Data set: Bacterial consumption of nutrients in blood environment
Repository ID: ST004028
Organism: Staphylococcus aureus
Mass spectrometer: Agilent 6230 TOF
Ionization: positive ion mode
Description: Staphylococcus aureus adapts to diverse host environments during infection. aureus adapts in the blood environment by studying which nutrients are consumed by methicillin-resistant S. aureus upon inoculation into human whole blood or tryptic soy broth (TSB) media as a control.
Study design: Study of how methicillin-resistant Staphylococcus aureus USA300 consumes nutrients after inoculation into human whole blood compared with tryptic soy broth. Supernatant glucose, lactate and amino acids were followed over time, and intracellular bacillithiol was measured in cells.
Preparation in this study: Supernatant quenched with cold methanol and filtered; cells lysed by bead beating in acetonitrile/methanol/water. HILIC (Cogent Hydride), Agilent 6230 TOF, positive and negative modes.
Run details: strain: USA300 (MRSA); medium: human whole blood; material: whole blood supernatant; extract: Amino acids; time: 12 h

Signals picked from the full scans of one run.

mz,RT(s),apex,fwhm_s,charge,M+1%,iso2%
144.065,745,2.4e4,34,-,-,-
232.106,745,2.0e4,22,-,-,-
262.107,745,1.9e4,36,-,-,-
130.004,745,1.8e4,37,-,-,-
271.101,745,1.8e4,60,-,-,-
214.921,745,1.8e4,31,-,-,-
222.073,745,1.3e4,7,-,-,-
310.060,745,1.2e4,22,-,-,-
266.029,745,1.2e4,35,-,-,-
62.490,745,9.9e3,58,-,-,-
205.053,746,3.0e4,31,-,-,-
389.047,746,2.4e4,33,-,-,-
175.524,746,2.4e4,29,-,-,-
372.032,746,1.9e4,32,-,-,-
248.095,746,1.6e4,21,-,-,-
196.038,746,1.3e4,29,-,-,-
302.131,746,1.2e4,36,-,-,-
149.578,746,1.2e4,72,-,-,-
257.522,746,1.2e4,27,-,-,-
211.037,746,1.2e4,30,-,-,-
277.101,746,1.1e4,15,-,-,-
360.032,746,1.1e4,30,-,-,-
190.985,746,1.1e4,7,-,-,-
93.505,746,1.0e4,21,-,-,-
143.506,746,9.0e3,26,-,-,-
355.018,746,9.0e3,22,-,-,-
253.018,746,8.9e3,11,-,-,-
172.532,746,8.8e3,22,-,-,-
269.525,746,7.9e3,18,-,-,-
337.968,746,7.7e3,4,-,-,-
301.114,746,7.6e3,18,-,-,-
374.053,746,6.9e3,14,-,-,-
387.998,746,6.7e3,5,-,-,-
218.070,746,6.4e3,23,-,-,-
116.053,747,3.1e4,34,-,-,-
114.015,747,1.4e4,24,-,-,-
194.986,747,9.2e3,17,-,-,-
395.994,747,6.7e3,7,-,-,-
340.957,747,6.6e3,18,-,-,-
226.016,748,2.0e4,9,-,-,-
373.067,748,1.3e4,32,-,-,-
377.050,748,8.8e3,31,-,-,-
255.950,748,8.0e3,25,-,-,-
290.117,748,7.3e3,13,-,-,-
128.952,748,7.1e3,24,-,-,-
263.183,748,7.1e3,15,-,-,-
339.045,748,7.1e3,13,-,-,-
270.043,748,6.5e3,12,-,-,-
298.014,749,3.2e4,31,-,-,-
265.181,749,2.9e4,23,-,-,-
317.037,749,2.2e4,31,-,-,-
256.987,749,2.1e4,32,-,-,-
112.019,749,1.7e4,8,-,-,-
249.098,749,1.2e4,27,-,-,-
319.146,749,9.9e3,32,-,-,-
329.972,749,9.4e3,24,-,-,-
361.064,749,8.7e3,15,-,-,-
246.122,750,1.9e4,26,-,-,-
316.028,750,1.9e4,35,-,-,-
210.089,750,1.2e4,6,-,-,-
391.065,750,7.6e3,5,-,-,-
218.154,750,6.5e3,38,-,-,-
170.063,751,1.5e4,30,-,-,-
318.021,751,8.0e3,40,-,-,-
199.079,751,7.3e3,13,-,-,-
61.031,752,3.3e4,6,-,-,-
305.134,752,1.1e4,13,-,-,-
318.026,752,8.0e3,27,-,-,-
399.250,752,6.6e3,12,-,-,-
246.070,753,2.5e4,50,-,-,-
175.146,753,1.7e4,6,-,-,-
360.692,753,1.7e4,13,2,48,-
252.020,753,1.3e4,68,-,-,-
158.079,753,9.5e3,43,-,-,-
276.087,753,8.7e3,9,-,-,-
343.011,753,6.9e3,11,-,-,-
357.054,753,6.5e3,9,-,-,-
241.205,754,8.8e3,8,-,-,-
388.004,754,6.9e3,36,-,-,-
361.058,755,7.4e3,5,-,-,-
172.529,755,6.9e3,5,-,-,-
257.036,756,9.5e3,5,-,-,-
152.950,756,6.6e3,29,-,-,-
310.053,757,1.1e4,11,-,-,-
295.049,757,1.1e4,18,-,-,-
142.085,757,7.7e3,7,-,-,-
340.043,759,8.1e3,8,-,-,-
277.097,760,8.6e3,33,-,-,-
217.108,761,1.2e4,5,-,-,-
312.030,761,8.2e3,8,-,-,-
215.098,762,1.7e4,4,-,-,-
293.047,762,1.1e4,29,-,-,-
263.180,763,7.0e3,7,-,-,-
158.160,763,6.8e3,10,-,-,-
326.045,763,6.7e3,6,-,-,-
157.170,764,2.9e4,13,-,-,-
113.099,764,2.6e4,8,-,-,-
95.054,764,2.1e4,9,-,-,-
237.090,765,1.1e4,4,-,-,-
233.972,765,9.6e3,25,-,-,-
316.689,766,1.1e4,7,-,-,-
223.201,768,1.0e4,15,-,-,-
170.067,768,9.1e3,6,-,-,-
266.165,769,3.4e4,9,-,-,-
235.010,769,9.6e3,11,-,-,-
235.966,770,8.7e3,34,-,-,-
206.167,771,8.8e3,12,-,-,-
190.174,771,8.7e3,7,-,-,-
370.060,771,6.4e3,29,-,-,-
229.118,772,2.6e4,580,-,-,-
350.054,772,2.3e4,35,-,-,-
113.106,772,2.1e4,19,-,-,-
276.998,772,1.4e4,31,-,-,-
293.044,772,1.3e4,20,-,-,-
192.067,772,1.2e4,8,-,-,-
340.049,772,8.8e3,27,-,-,-
343.067,772,7.9e3,23,-,-,-
311.952,772,7.2e3,19,-,-,-
287.081,772,7.1e3,15,-,-,-
352.977,772,6.9e3,21,-,-,-
335.035,773,2.7e4,46,-,-,-
215.105,773,1.9e4,16,-,-,-
333.032,773,1.7e4,54,-,-,-
310.046,773,1.2e4,15,-,-,-
171.075,773,1.0e4,12,-,-,-
159.010,773,1.0e4,19,-,-,-
235.013,773,9.8e3,14,-,-,-
283.033,773,9.4e3,26,-,-,-
326.048,773,8.3e3,28,-,-,-
371.076,773,7.6e3,26,-,-,-
155.529,773,7.1e3,9,-,-,-
158.155,773,6.6e3,5,-,-,-
228.100,774,3.2e4,18,-,-,-
369.990,774,2.0e4,34,-,-,-
58.065,774,1.5e4,18,-,-,-
112.554,774,1.5e4,21,-,-,-
295.042,774,1.3e4,27,-,-,-
224.020,774,9.1e3,10,-,-,-
357.061,774,9.0e3,24,-,-,-
307.036,774,8.8e3,41,-,-,-
337.041,774,8.4e3,9,-,-,-
268.125,774,7.0e3,24,-,-,-
372.022,774,6.9e3,13,-,-,-
210.102,775,2.2e4,146,-,-,-
193.078,775,2.1e4,14,-,-,-
367.069,775,1.8e4,34,-,-,-
126.100,775,1.6e4,12,-,-,-
274.997,775,1.4e4,36,-,-,-
216.051,775,1.3e4,13,-,-,-
276.993,775,1.2e4,9,-,-,-
270.108,775,1.1e4,60,-,-,-
189.060,775,1.1e4,24,-,-,-
94.589,775,8.9e3,8,-,-,-
389.031,775,8.9e3,16,-,-,-
313.007,775,8.5e3,14,-,-,-
326.992,775,7.5e3,13,-,-,-
303.036,775,7.3e3,16,-,-,-
338.048,775,7.1e3,19,-,-,-
109.530,775,6.6e3,9,-,-,-
387.006,776,2.7e4,48,-,-,-
200.036,776,1.2e4,20,-,-,-
219.061,776,9.0e3,43,-,-,-
181.983,776,9.0e3,10,-,-,-
172.082,776,8.4e3,10,-,-,-
224.103,776,7.7e3,6,-,-,-
413.228,776,6.7e3,44,-,-,-
371.004,776,6.7e3,16,-,-,-
283.285,776,6.6e3,22,-,-,-
328.965,777,2.9e4,37,-,-,-
248.091,777,2.0e4,206,-,-,-
116.528,777,1.9e4,9,-,-,-
302.967,777,1.2e4,92,-,-,-
140.954,777,9.2e3,5,-,-,-
150.022,777,8.0e3,15,-,-,-
345.019,777,7.3e3,10,-,-,-
268.121,777,6.9e3,7,-,-,-
135.102,778,1.7e4,7,-,-,-
262.103,778,1.3e4,13,-,-,-
196.079,778,1.2e4,6,-,-,-
287.088,778,9.5e3,11,-,-,-
239.183,778,8.6e3,9,-,-,-
359.013,778,8.4e3,43,-,-,-
204.050,778,8.0e3,10,-,-,-
256.117,778,7.5e3,24,-,-,-
175.024,779,2.9e4,49,-,-,-
211.091,779,2.6e4,133,-,-,-
408.540,779,1.0e4,10,3,73,-
185.595,779,8.7e3,13,-,-,-
442.225,779,8.0e3,8,-,-,-
113.048,779,7.9e3,59,-,-,-
160.578,779,6.5e3,8,-,-,-
198.109,780,8.7e3,18,-,-,-
153.070,780,6.4e3,13,-,-,-
132.100,781,1.4e4,9,-,-,-
192.058,781,1.1e4,11,-,-,-
230.181,781,8.7e3,22,-,-,-
104.060,781,6.7e3,8,-,-,-
200.178,782,2.3e4,12,-,-,-
246.066,782,1.7e4,125,-,-,-
205.063,782,1.6e4,37,-,-,-
310.206,782,1.4e4,72,-,-,-
293.103,782,1.3e4,18,-,-,-
221.066,783,3.5e4,52,-,-,-
223.124,783,1.7e4,32,-,-,-
250.107,783,1.3e4,177,-,-,-
204.047,783,7.1e3,7,-,-,-
182.070,784,2.3e4,74,-,-,-
223.073,784,2.3e4,20,-,-,-
236.094,784,1.7e4,39,-,-,-
203.106,784,1.0e4,6,-,-,-
246.475,784,9.1e3,8,-,-,-
224.106,784,8.5e3,18,-,-,-
188.058,784,7.3e3,17,-,-,-
266.108,784,6.9e3,9,-,-,-
222.108,785,1.3e4,13,-,-,-
171.086,785,1.1e4,8,-,-,-
115.081,785,1.0e4,32,-,-,-
307.122,785,8.9e3,12,-,-,-
229.202,785,8.1e3,10,-,-,-
276.993,785,8.0e3,14,-,-,-
381.216,785,7.7e3,44,-,-,-
303.091,786,1.1e4,38,-,-,-
291.092,786,9.5e3,11,-,-,-
305.115,786,8.6e3,6,-,-,-
309.128,786,7.4e3,12,-,-,-
189.112,786,6.8e3,12,-,-,-
149.582,786,6.8e3,6,-,-,-
103.089,787,3.6e4,35,-,-,-
127.122,787,2.0e4,16,-,-,-
237.100,787,2.0e4,6,-,-,-
196.086,787,1.3e4,12,-,-,-
293.173,787,1.2e4,16,-,-,-
369.219,787,7.6e3,9,-,-,-
308.226,787,7.3e3,8,-,-,-
273.074,788,7.9e3,9,-,-,-
249.209,788,6.8e3,16,-,-,-
215.114,789,1.9e4,19,-,-,-
73.586,789,1.1e4,9,-,-,-
323.044,789,9.6e3,97,-,-,-
170.076,789,8.9e3,34,-,-,-
257.131,790,1.2e4,151,-,-,-
399.247,790,7.4e3,35,-,-,-
249.211,791,6.7e3,10,-,-,-
295.153,792,2.0e4,13,-,-,-
203.104,792,8.8e3,8,-,-,-
357.254,793,2.8e4,13,1,25,-
156.150,793,2.6e4,14,-,-,-
239.184,793,1.3e4,12,-,-,-
307.124,793,9.4e3,8,-,-,-
170.080,793,8.9e3,9,-,-,-
291.099,793,6.9e3,9,-,-,-
192.055,794,1.0e4,10,-,-,-
144.628,794,1.0e4,12,-,-,-
246.123,794,8.4e3,10,-,-,-
56.976,794,8.3e3,12,-,-,-
173.176,794,7.8e3,7,-,-,-
288.109,794,6.9e3,8,-,-,-
192.092,794,6.5e3,33,-,-,-
159.151,795,1.4e4,13,-,-,-
222.112,795,1.2e4,60,-,-,-
216.064,795,1.1e4,13,-,-,-
189.058,795,8.2e3,15,-,-,-
76.036,796,1.1e4,22,-,-,-
76.041,797,1.2e4,10,-,-,-
285.095,797,1.1e4,28,-,-,-
195.159,798,1.6e4,16,-,-,-
251.118,798,1.5e4,12,-,-,-
188.191,798,1.1e4,23,-,-,-
292.254,798,8.9e3,16,-,-,-
200.031,798,7.9e3,6,-,-,-
520.340,799,6.4e3,28,-,-,-
293.138,800,1.5e4,10,-,-,-
307.128,800,8.4e3,5,-,-,-
172.085,800,7.0e3,22,-,-,-
399.246,800,6.9e3,6,-,-,-
272.244,800,6.4e3,5,-,-,-
271.104,801,1.6e4,10,-,-,-
365.172,801,1.2e4,61,-,-,-
459.393,801,7.7e3,53,-,-,-
224.110,801,6.5e3,24,-,-,-
237.107,802,2.4e4,18,-,-,-
57.069,802,6.5e3,63,-,-,-
223.090,803,1.7e4,7,-,-,-
369.251,803,1.4e4,19,-,-,-
233.076,803,1.2e4,12,-,-,-
115.083,803,9.6e3,11,-,-,-
309.137,803,8.3e3,16,-,-,-
127.031,804,2.5e4,13,-,-,-
322.185,804,1.8e4,24,-,-,-
171.086,805,1.1e4,8,-,-,-
238.114,805,1.0e4,34,-,-,-
216.053,805,8.6e3,5,-,-,-
194.161,806,2.0e4,22,-,-,-
262.098,806,9.0e3,20,-,-,-
265.172,806,9.0e3,14,-,-,-
506.512,806,8.7e3,10,-,-,-
254.113,807,9.1e3,32,-,-,-
506.764,807,9.0e3,9,-,-,-
56.973,807,7.5e3,17,-,-,-
236.092,808,1.2e4,13,-,-,-
537.306,808,9.6e3,16,3,64,-
307.128,808,8.5e3,5,-,-,-
172.089,808,8.4e3,13,-,-,-
149.120,809,2.9e4,483,-,-,-
451.305,809,8.7e3,15,-,-,-
490.227,809,6.7e3,71,-,-,-
223.093,810,1.7e4,42,-,-,-
235.132,810,1.2e4,8,-,-,-
185.600,810,9.2e3,33,-,-,-
403.228,810,8.1e3,15,-,-,-
242.236,811,1.5e4,4,-,-,-
287.093,811,9.9e3,80,-,-,-
305.122,811,7.5e3,15,-,-,-
291.105,811,6.6e3,16,-,-,-
365.181,812,1.0e4,12,-,-,-
257.236,812,7.3e3,11,-,-,-
315.035,812,7.1e3,30,-,-,-
268.125,812,6.7e3,31,-,-,-
76.038,813,1.2e4,5,-,-,-
263.179,813,8.2e3,19,-,-,-
189.061,814,8.6e3,22,-,-,-
200.036,814,8.2e3,17,-,-,-
188.059,814,8.1e3,21,-,-,-
273.077,814,7.2e3,8,-,-,-
323.296,814,6.5e3,12,-,-,-
127.069,815,2.2e4,13,-,-,-
310.056,815,8.8e3,30,-,-,-
203.100,815,8.4e3,58,-,-,-
230.175,816,6.4e3,60,-,-,-
231.110,817,2.5e4,5,-,-,-
215.122,817,2.3e4,13,-,-,-
252.986,817,1.5e4,26,-,-,-
289.098,817,1.4e4,11,-,-,-
149.666,818,1.7e4,13,-,-,-
310.208,818,1.6e4,31,-,-,-
309.139,818,1.0e4,19,-,-,-
429.266,818,9.6e3,13,-,-,-
297.147,818,7.4e3,19,-,-,-
399.310,818,6.8e3,15,-,-,-
351.179,818,6.5e3,13,-,-,-
216.072,819,8.0e3,21,-,-,-
336.307,819,7.3e3,9,-,-,-
203.096,819,7.0e3,6,-,-,-
76.036,820,1.5e4,39,-,-,-
147.980,820,8.3e3,295,-,-,-
315.027,820,7.3e3,9,-,-,-
179.540,820,7.3e3,30,-,-,-
273.086,820,7.2e3,15,-,-,-
293.147,821,1.8e4,13,-,-,-
106.951,821,1.1e4,325,-,-,-
335.301,821,9.8e3,16,-,-,-
263.175,821,9.2e3,16,-,-,-
281.149,821,9.1e3,13,-,-,-
199.132,821,6.4e3,15,-,-,-
305.123,822,8.0e3,9,-,-,-
222.109,823,1.2e4,21,-,-,-
303.098,823,7.8e3,8,-,-,-
69.983,823,6.6e3,23,-,-,-
142.081,823,6.4e3,9,-,-,-
271.107,824,1.7e4,63,-,-,-
200.035,824,9.8e3,9,-,-,-
188.061,824,7.5e3,10,-,-,-
249.106,825,1.3e4,9,-,-,-
158.082,825,9.4e3,149,-,-,-
381.214,825,7.5e3,12,-,-,-
254.114,826,8.2e3,20,-,-,-
276.080,827,6.9e3,12,-,-,-
233.085,828,1.1e4,19,-,-,-
182.114,829,1.9e4,46,-,-,-
311.152,829,1.8e4,106,-,-,-
303.095,829,8.3e3,29,-,-,-
219.060,830,6.8e3,20,-,-,-
280.190,831,9.2e3,12,-,-,-
277.145,831,8.7e3,6,-,-,-
292.218,831,7.5e3,11,-,-,-
268.125,831,6.7e3,43,-,-,-
349.313,831,6.5e3,13,-,-,-
127.069,832,2.4e4,11,-,-,-
263.092,832,1.3e4,18,-,-,-
445.297,832,9.5e3,17,-,-,-
459.311,832,8.3e3,15,-,-,-
281.247,832,7.0e3,8,-,-,-
285.095,833,9.5e3,4,-,-,-
327.111,833,8.5e3,6,-,-,-
142.079,833,7.7e3,24,-,-,-
224.108,833,6.4e3,14,-,-,-
293.144,834,1.8e4,6,-,-,-
249.106,834,1.3e4,6,-,-,-
270.111,834,1.2e4,100,-,-,-
233.081,834,1.1e4,42,-,-,-
281.155,834,1.0e4,17,-,-,-
189.059,834,8.8e3,23,-,-,-
188.056,834,8.4e3,12,-,-,-
305.128,834,8.0e3,6,-,-,-
399.241,834,7.8e3,12,-,-,-
191.062,834,7.6e3,49,-,-,-
235.083,835,1.3e4,28,-,-,-
268.251,835,9.5e3,19,-,-,-
279.212,835,7.3e3,48,-,-,-
199.132,835,7.3e3,7,-,-,-
